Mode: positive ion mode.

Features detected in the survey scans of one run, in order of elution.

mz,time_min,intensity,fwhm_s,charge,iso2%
957.946,2.71,7.9e3,2,-,-
957.695,2.71,6.2e3,3,2,-
830.397,2.71,5.6e3,3,-,-
787.370,2.71,5.4e3,3,2,-
766.963,2.71,5.3e3,2,-,-
506.623,2.71,4.7e3,3,3,-
774.150,2.71,4.4e3,2,-,-
958.450,2.71,4.3e3,2,-,-
393.757,2.71,4.1e3,2,2,-
558.949,2.71,4.1e3,2,3,-
787.115,2.71,4.0e3,2,2,-
766.163,2.71,3.9e3,2,-,-
541.283,2.71,3.7e3,2,2,-
953.957,2.71,3.7e3,2,-,-
793.184,2.71,3.7e3,3,-,-
330.202,2.71,3.6e3,2,-,-
413.238,2.71,3.3e3,4,-,-
767.162,2.71,3.2e3,3,-,-
792.981,2.71,3.2e3,2,-,-
905.025,2.71,3.2e3,2,-,-
519.279,2.71,3.1e3,2,-,-
953.702,2.71,2.9e3,2,2,-
967.432,2.71,2.7e3,2,-,-
419.462,2.71,2.7e3,2,-,-
639.329,2.71,2.7e3,5,-,-
991.228,2.71,2.6e3,3,2,-
967.191,2.71,2.6e3,2,2,-
766.562,2.71,1.1e4,3,-,-
437.866,2.71,7.5e3,2,3,-
272.936,2.71,6.8e3,4,-,-
630.099,2.71,3.3e3,2,-,-
638.967,2.71,3.0e3,3,-,-
419.717,2.71,2.5e3,2,-,-
402.744,2.72,4.6e3,2,-,-
755.367,2.72,2.8e3,3,1,-
271.920,2.72,2.6e3,3,-,-
749.374,2.72,1.2e4,2,2,-
749.124,2.72,7.9e3,2,2,-
640.324,2.72,5.3e3,3,2,-
486.589,2.72,5.2e3,2,-,-
535.780,2.72,3.9e3,5,-,-
583.903,2.72,3.9e3,3,-,-
698.371,2.72,3.0e3,2,2,-
511.760,2.73,8.8e3,2,2,-
535.285,2.73,7.1e3,3,-,-
573.308,2.73,5.8e3,3,2,-
681.672,2.73,5.4e3,2,3,-
583.697,2.73,4.7e3,2,-,-
512.008,2.73,4.6e3,2,-,-
465.918,2.73,3.0e3,2,-,-
403.207,2.73,2.6e3,2,-,-
701.685,2.73,2.6e3,2,-,-
737.393,2.73,6.6e3,3,2,-
526.771,2.73,5.4e3,2,-,-
526.520,2.73,5.4e3,2,2,-
320.724,2.73,4.8e3,3,2,-
549.281,2.73,4.5e3,3,2,-
622.799,2.73,3.9e3,3,2,-
504.583,2.73,3.8e3,3,3,-
527.304,2.73,3.6e3,2,1,-
425.185,2.73,3.6e3,2,-,-
682.333,2.73,3.5e3,3,-,-
491.932,2.74,1.5e4,2,3,-
353.874,2.74,4.2e3,2,3,-
591.807,2.74,3.3e3,2,-,-
298.043,2.74,3.3e3,26,-,-
619.303,2.74,2.7e3,2,3,-
236.070,2.74,2.6e3,8,-,-
637.312,2.74,1.0e4,3,3,-
394.875,2.74,5.0e3,2,3,-
530.307,2.74,4.4e3,3,2,-
688.355,2.74,3.9e3,3,1,-
620.318,2.74,3.8e3,3,2,-
556.637,2.74,3.4e3,2,-,-
487.723,2.74,3.3e3,3,2,-
556.293,2.74,3.0e3,2,-,-
400.583,2.75,1.1e4,2,3,-
415.254,2.75,6.3e3,2,-,-
413.884,2.75,5.7e3,3,3,-
478.986,2.75,4.9e3,3,-,-
618.557,2.75,4.7e3,3,2,-
618.306,2.75,4.2e3,3,2,-
506.269,2.75,3.6e3,3,2,-
487.976,2.75,3.5e3,2,-,-
600.871,2.75,3.2e3,2,-,-
456.684,2.75,3.1e3,1,-,-
447.563,2.75,3.0e3,2,3,-
363.657,2.75,2.8e3,2,-,-
236.999,2.75,2.6e3,11,-,-
538.784,2.75,1.5e4,2,-,-
437.236,2.75,1.4e4,2,1,-
538.530,2.75,1.2e4,2,2,-
300.199,2.75,9.2e3,3,2,-
539.282,2.75,4.5e3,2,-,-
484.255,2.75,4.4e3,2,3,-
717.703,2.75,4.0e3,2,3,-
431.028,2.75,3.8e3,2,-,-
874.414,2.75,3.5e3,2,-,-
557.265,2.75,3.5e3,3,1,-
431.428,2.75,3.1e3,2,-,-
